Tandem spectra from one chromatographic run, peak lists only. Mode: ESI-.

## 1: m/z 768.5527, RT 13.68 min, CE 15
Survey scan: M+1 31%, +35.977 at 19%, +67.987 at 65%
mz	intensity
768.5524	1000
283.2638	976
304.2374	875
303.2342	663
284.2689	485
305.2472	476
279.2339	417
305.2407	194
259.2452	110
480.3078	105
168.0449	102
255.2330	67
256.8494	58
566.7030	57
522.7802	56
482.3134	53
417.2433	52
285.2662	51

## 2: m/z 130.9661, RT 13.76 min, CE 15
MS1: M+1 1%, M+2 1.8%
mz	intensity
63.5125	1000

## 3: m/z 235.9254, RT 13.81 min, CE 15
mz	intensity
146.9397	1000
101.9389	632
102.9484	467
146.9052	400
147.9404	373
103.9490	280
101.9428	221
146.9168	200
196.1333	200
219.8383	200

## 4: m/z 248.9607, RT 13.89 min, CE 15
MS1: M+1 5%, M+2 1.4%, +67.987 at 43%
mz	intensity
168.8598	1000
157.9004	768
158.9103	744
186.8666	604
116.9280	582
79.9588	442
153.9178	395
143.9323	372
114.9343	349

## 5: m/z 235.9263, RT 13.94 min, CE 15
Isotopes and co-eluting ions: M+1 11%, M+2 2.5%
mz	intensity
101.9390	1000
101.9428	763
131.8960	667
147.0484	440
143.8939	428
203.8665	428
218.8672	403
146.9066	302
216.9049	290
220.8192	252
141.0827	239
219.8600	214
195.9595	176
216.8617	176

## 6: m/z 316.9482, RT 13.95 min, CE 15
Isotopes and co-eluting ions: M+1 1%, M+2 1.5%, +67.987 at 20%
mz	intensity
226.8728	1000
136.9352	622
208.8618	593
228.8963	477
227.8833	463
257.8558	390
164.9149	333
183.9109	318
140.9143	289
301.8566	289
138.9086	275
210.8803	246
244.8373	246
136.9217	231
165.8990	231
253.8744	231
272.8830	231
226.8792	222

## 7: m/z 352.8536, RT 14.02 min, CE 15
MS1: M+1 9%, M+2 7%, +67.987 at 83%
mz	intensity
204.8543	1000
130.8890	956
149.9077	841
206.8507	467
174.8786	387
191.7693	343
102.9482	299
172.8643	277
195.9115	255
295.9730	241
317.3284	212
190.9303	197
192.9156	197
283.9306	182
150.9139	168
231.8020	168
103.9449	161
248.8434	161

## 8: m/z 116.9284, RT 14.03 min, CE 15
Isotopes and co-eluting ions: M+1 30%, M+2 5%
mz	intensity
116.9281	1000
99.9255	625

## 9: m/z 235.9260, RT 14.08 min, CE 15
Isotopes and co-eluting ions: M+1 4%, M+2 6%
mz	intensity
101.9403	1000
149.9058	580
102.9502	468
219.8579	358
220.8542	274
146.9398	242
145.9102	200
160.8962	197
220.9359	158
102.9457	88

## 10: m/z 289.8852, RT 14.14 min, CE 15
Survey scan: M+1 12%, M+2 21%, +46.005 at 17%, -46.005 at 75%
mz	intensity
227.8478	1000
227.8857	794
147.8915	608
225.8690	558
226.8808	436
209.8637	365
173.8936	345
209.8734	274
246.8848	274
208.8552	253
152.9067	203
156.8939	203
208.8685	172
244.8432	172
267.8203	172
227.8565	165
160.9226	162
211.8636	162

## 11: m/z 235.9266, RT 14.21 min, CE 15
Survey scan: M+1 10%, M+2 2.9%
mz	intensity
102.9478	1000
101.9409	842
144.8994	337
218.8572	337
100.9324	317
219.8613	317
220.8576	228
159.8940	208
149.9068	195
130.9088	188
146.9376	188
170.9424	188
147.8914	178
156.8939	168
132.9047	158
148.9007	158
131.8975	149
158.8911	149

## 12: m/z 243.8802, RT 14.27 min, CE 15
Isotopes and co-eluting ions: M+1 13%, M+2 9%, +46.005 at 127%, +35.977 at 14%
mz	intensity
174.9580	1000
208.8679	886
102.9717	307
207.8574	261
146.9610	205
89.9389	193
224.8633	193
227.8593	182
151.8951	170
207.8254	170
226.8794	170

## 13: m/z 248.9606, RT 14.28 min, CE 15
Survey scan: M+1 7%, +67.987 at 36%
mz	intensity
180.9091	1000
135.9125	585
136.9296	509
78.9576	302
116.9560	283
234.8635	283
150.9029	264

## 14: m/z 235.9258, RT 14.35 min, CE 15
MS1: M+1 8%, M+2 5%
mz	intensity
101.9417	1000
218.8607	663
102.9496	512
159.8918	465
146.9387	442
221.8602	442
147.8919	407
161.8907	349
220.8609	326
160.8990	259
149.9283	256
144.9058	233
202.8391	221
217.8611	209
145.9329	198
143.8891	186
160.8920	185
190.9301	174

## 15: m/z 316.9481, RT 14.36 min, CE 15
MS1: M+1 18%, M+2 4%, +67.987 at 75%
mz	intensity
208.8643	1000
228.8956	374
280.7966	356
226.8779	330
227.0883	287
227.9673	278
136.9244	252
271.8794	217
150.9068	183
165.9040	183
209.8651	165
234.9229	156
180.9120	130
210.8833	122

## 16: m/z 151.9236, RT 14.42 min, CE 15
mz	intensity
137.1732	1000
131.8976	750

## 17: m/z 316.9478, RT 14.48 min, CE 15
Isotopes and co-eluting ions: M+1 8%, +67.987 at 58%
mz	intensity
208.8656	1000
210.8798	631
209.8734	495
211.8734	447
229.8948	427
228.8926	417
231.1921	330
227.8827	320
210.8840	241
168.2126	204
280.7944	194
281.2323	194
209.0633	193
210.2535	184
226.8795	175
174.9603	165

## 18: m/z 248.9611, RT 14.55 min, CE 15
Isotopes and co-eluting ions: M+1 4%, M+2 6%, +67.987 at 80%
mz	intensity
203.0008	1000
113.9871	867
184.8786	667
152.9198	600

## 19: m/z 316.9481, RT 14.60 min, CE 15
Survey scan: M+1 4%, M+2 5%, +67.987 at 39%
mz	intensity
227.8870	1000
228.8901	550
208.8668	459
114.9343	275
213.0843	266
272.8795	239
228.8949	234
210.8852	214
200.8530	202
225.8878	202
152.9192	183
228.8831	162
210.8788	157
212.8781	138
226.8750	138
227.8712	138
136.9333	128

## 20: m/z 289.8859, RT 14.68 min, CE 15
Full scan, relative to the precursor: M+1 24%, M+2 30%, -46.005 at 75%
mz	intensity
227.8854	1000
207.8619	731
211.8651	566
227.8550	521
229.8791	478
229.8928	448
226.8797	403
227.8492	329
160.9187	311
201.8890	299
171.0269	254
244.8886	239
245.8577	239

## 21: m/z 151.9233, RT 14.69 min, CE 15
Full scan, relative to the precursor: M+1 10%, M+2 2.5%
mz	intensity
116.9488	1000
136.9220	703

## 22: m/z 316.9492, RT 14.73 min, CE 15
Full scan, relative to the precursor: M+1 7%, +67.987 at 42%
mz	intensity
227.8777	1000
112.9866	838
188.8755	757
210.8851	459
182.9073	446
228.8943	446
229.8961	392
99.9227	279
282.7831	257
299.8681	257
226.8781	243
136.9236	230
149.9177	230
280.7997	230
209.8734	216
208.8664	203

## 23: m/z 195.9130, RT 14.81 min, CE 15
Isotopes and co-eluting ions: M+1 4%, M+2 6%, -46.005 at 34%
mz	intensity
160.9213	1000
148.8981	873
149.9064	744

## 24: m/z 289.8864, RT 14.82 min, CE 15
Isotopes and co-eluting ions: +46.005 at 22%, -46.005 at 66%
mz	intensity
208.8698	1000
147.8902	896
228.0237	793
245.8593	741
78.9606	500
191.8638	466
199.8572	448
160.9222	414
162.8384	345
209.8639	310
227.8866	310
127.9231	276
207.8608	259
226.8758	259

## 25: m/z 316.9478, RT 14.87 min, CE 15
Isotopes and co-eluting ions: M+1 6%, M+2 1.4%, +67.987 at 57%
mz	intensity
228.8954	1000
226.8818	888
227.8897	682
152.9139	476
99.9248	386
208.8679	372
112.9858	347
229.8929	309
184.9328	257
230.8588	245
280.7930	245
224.8835	206
244.8910	206
196.8145	180
208.8614	130

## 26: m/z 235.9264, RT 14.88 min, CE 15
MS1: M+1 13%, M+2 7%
mz	intensity
221.8601	1000
149.9098	698
143.8903	646
216.8667	385
217.8627	271
219.8591	260
218.8577	240
146.9235	219
102.9478	215
129.8798	198
163.9195	198
101.9402	156

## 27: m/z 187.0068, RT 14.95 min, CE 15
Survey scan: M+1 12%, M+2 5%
mz	intensity
107.0529	1000
107.0499	370
108.0527	337
168.8670	337

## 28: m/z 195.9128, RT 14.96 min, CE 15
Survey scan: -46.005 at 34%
mz	intensity
131.8961	1000

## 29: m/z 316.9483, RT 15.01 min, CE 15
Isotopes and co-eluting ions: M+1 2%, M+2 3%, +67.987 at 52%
mz	intensity
208.8676	1000
227.8848	864
127.9257	694
112.9880	653
225.8872	633
118.9672	510
227.8755	494
120.0812	469
157.9100	469
226.8780	449
209.8697	428
180.9082	405
223.9110	367
248.9094	367
243.8799	347
129.1041	341
228.8969	326
78.9584	306

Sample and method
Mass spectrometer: Waters SYNAPT G2-S
